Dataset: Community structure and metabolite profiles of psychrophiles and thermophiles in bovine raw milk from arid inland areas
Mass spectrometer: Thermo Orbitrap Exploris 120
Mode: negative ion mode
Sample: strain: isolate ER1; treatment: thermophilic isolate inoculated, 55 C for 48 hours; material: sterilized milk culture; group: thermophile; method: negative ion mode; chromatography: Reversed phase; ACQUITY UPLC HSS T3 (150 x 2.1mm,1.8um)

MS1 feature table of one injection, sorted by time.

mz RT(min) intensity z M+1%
408.2182 7.16 2.7e6 - -
433.3358 7.16 2.4e6 1 33
767.4277 7.16 5.7e5 1 53
299.2595 7.16 4.8e5 - -
632.4570 7.16 3.7e5 - -
759.5206 7.16 3.1e5 1 58
929.6065 7.16 2.9e5 - -
627.5397 7.16 2.0e5 - -
644.4938 7.16 2.7e6 1 39
295.2645 7.16 4.2e5 - -
483.3282 7.16 1.9e5 - -
116.9287 7.17 5.2e7 - -
118.9270 7.17 1.5e6 - -
842.5100 7.17 3.1e5 1 58
616.4624 7.17 4.4e6 1 47
528.1826 7.17 3.5e5 - -
562.2247 7.17 2.3e5 - -
687.4677 7.17 2.0e5 - -
531.4094 7.18 2.4e6 1 32
660.4890 7.18 1.8e6 1 39
277.2175 7.18 1.8e6 1 21
609.4945 7.18 6.1e5 1 38
646.4988 7.18 2.8e5 - -
533.4251 7.18 5.5e6 1 35
591.4309 7.18 3.3e6 1 30
419.2837 7.18 3.1e5 2 56
815.5000 7.18 2.8e5 - -
327.2907 7.18 1.9e5 - -
555.3366 7.19 3.6e5 - -
114.9342 7.20 2.8e6 - -
377.2409 7.20 2.2e5 - -
505.3329 7.20 2.4e6 1 41
459.3271 7.20 2.0e6 1 33
325.2176 7.20 1.5e6 1 26
598.4520 7.21 3.4e5 - -
625.4152 7.22 1.5e6 1 37
547.4043 7.22 6.2e5 1 33
688.5225 7.22 2.9e5 - -
679.4857 7.22 2.6e5 - -
534.2868 7.23 5.4e5 1 37
399.2755 7.23 3.6e5 - -
488.2811 7.23 2.4e5 - -
600.4676 7.24 3.8e6 1 40
853.5909 7.24 2.3e5 - -
886.7489 7.24 2.0e5 - -
426.2917 7.24 6.3e6 2 52
114.9342 7.24 2.9e6 - -
497.0935 7.25 1.2e6 1 34
225.0254 7.25 7.0e5 - -
938.5369 7.25 3.9e5 - -
149.0096 7.25 3.2e5 - -
167.0378 7.25 2.4e5 - -
716.1584 7.25 2.0e5 - -
239.0598 7.25 2.1e7 - -
223.0285 7.25 6.7e6 - -
165.0410 7.25 3.5e6 - -
507.1222 7.25 2.7e6 1 44
240.0591 7.25 2.4e6 1 10
241.0566 7.25 2.2e6 - -
634.4727 7.25 1.7e6 1 45
224.0272 7.25 9.0e5 - -
545.4247 7.25 3.4e5 - -
285.0653 7.25 1.9e5 - -
822.5417 7.25 1.0e6 1 53
166.0405 7.25 3.6e5 - -
674.5062 7.26 1.9e6 1 40
597.4206 7.26 2.4e5 - -
118.9270 7.26 1.7e6 - -
670.5094 7.26 3.8e5 1 54
351.2029 7.27 1.7e6 1 23
588.4674 7.27 1.5e6 1 42
305.1976 7.27 6.0e5 - -
573.4192 7.27 5.7e5 1 37
646.4737 7.27 3.6e5 - -
315.0754 7.27 2.7e5 - -
363.2029 7.28 1.4e7 1 23
317.1976 7.28 2.9e6 1 17
655.1602 7.28 1.7e6 1 57
353.1741 7.28 9.0e5 1 21
355.2280 7.28 4.5e5 - -
297.0474 7.28 2.3e5 - -
401.2334 7.28 2.1e5 - -
686.4284 7.28 1.9e5 - -
632.4940 7.28 1.4e6 1 44
434.2890 7.28 2.2e5 - -
507.3881 7.28 2.0e5 - -
575.4359 7.29 1.2e6 1 32
447.3512 7.29 8.2e5 1 26
669.4890 7.29 2.0e5 - -
618.4781 7.30 1.3e6 1 40
327.2334 7.30 4.1e5 - -
313.0787 7.30 1.8e6 1 23
662.5055 7.30 3.2e5 1 48
588.4391 7.30 2.8e5 - -
750.5202 7.30 2.4e5 - -
114.9342 7.31 2.9e6 - -
118.9270 7.31 1.8e6 - -
657.1590 7.31 7.2e5 1 38
806.5483 7.31 5.3e5 1 47
587.4359 7.31 4.1e5 - -
564.3444 7.31 3.8e5 - -
227.2017 7.32 2.0e6 1 19
559.4771 7.32 1.8e6 1 44
443.3378 7.32 5.2e5 1 29
323.1899 7.32 3.7e5 - -
751.5427 7.32 3.1e5 1 62
673.5630 7.32 2.5e5 1 51
474.3745 7.32 1.9e5 - -
791.4996 7.33 4.5e5 1 46
901.7348 7.34 4.5e5 - -
781.4436 7.34 3.4e5 - -
658.5096 7.35 1.1e6 1 44
836.5575 7.35 6.0e5 1 49
699.4860 7.35 2.7e5 1 66
519.4094 7.35 4.7e6 1 31
114.9342 7.35 3.6e6 - -
116.9232 7.35 4.8e5 - -
648.4899 7.35 3.1e5 1 41
642.4776 7.35 3.1e5 1 50
399.2754 7.35 1.9e5 - -
635.4440 7.35 2.0e5 - -
709.5136 7.36 3.2e5 1 53
688.5225 7.36 2.7e5 - -
633.4381 7.36 2.2e6 - -
473.3672 7.36 3.8e5 - -
118.9270 7.37 1.6e6 - -
517.3933 7.37 3.2e5 - -
646.5094 7.38 8.0e5 1 40
634.4417 7.38 7.9e5 - -
817.5153 7.39 2.5e5 1 70
602.4831 7.39 1.4e6 1 30
605.4068 7.39 5.1e5 - -
655.4221 7.39 3.4e5 1 55
671.5043 7.39 2.7e5 - -
820.5613 7.39 2.6e5 - -
137.8920 7.39 2.2e5 - -
660.4885 7.40 8.8e5 1 36
644.4939 7.40 6.4e5 1 34
294.8314 7.40 1.9e5 - -
459.3270 7.41 7.0e6 1 34
472.8658 7.41 5.7e5 - -
327.2906 7.41 4.2e5 - -
752.3754 7.41 4.0e5 - -
495.3036 7.41 4.0e5 1 43
606.4101 7.41 2.4e5 - -
545.4249 7.41 2.2e5 - -
681.2972 7.41 2.1e6 1 45
753.2278 7.41 8.5e5 1 43
671.2684 7.41 2.6e5 - -
779.4990 7.41 2.5e5 - -
722.9736 7.42 2.2e5 - -
684.4867 7.42 2.0e5 - -
557.4250 7.44 4.8e5 1 34
339.2329 7.45 6.0e7 1 25
575.4359 7.45 2.4e6 1 40
672.5258 7.45 1.0e6 1 43
583.3682 7.45 2.7e5 - -
163.1128 7.45 2.5e5 - -
461.3672 7.45 4.7e6 1 32
683.5046 7.45 1.7e6 1 40
587.4360 7.45 7.8e5 1 54
253.2174 7.46 2.0e6 1 18
585.4928 7.46 9.1e5 1 49
603.4312 7.46 3.9e5 1 30
559.4408 7.46 2.8e6 1 37
118.9270 7.46 2.1e6 - -
116.9233 7.46 5.0e5 - -
715.5396 7.47 2.0e5 - -
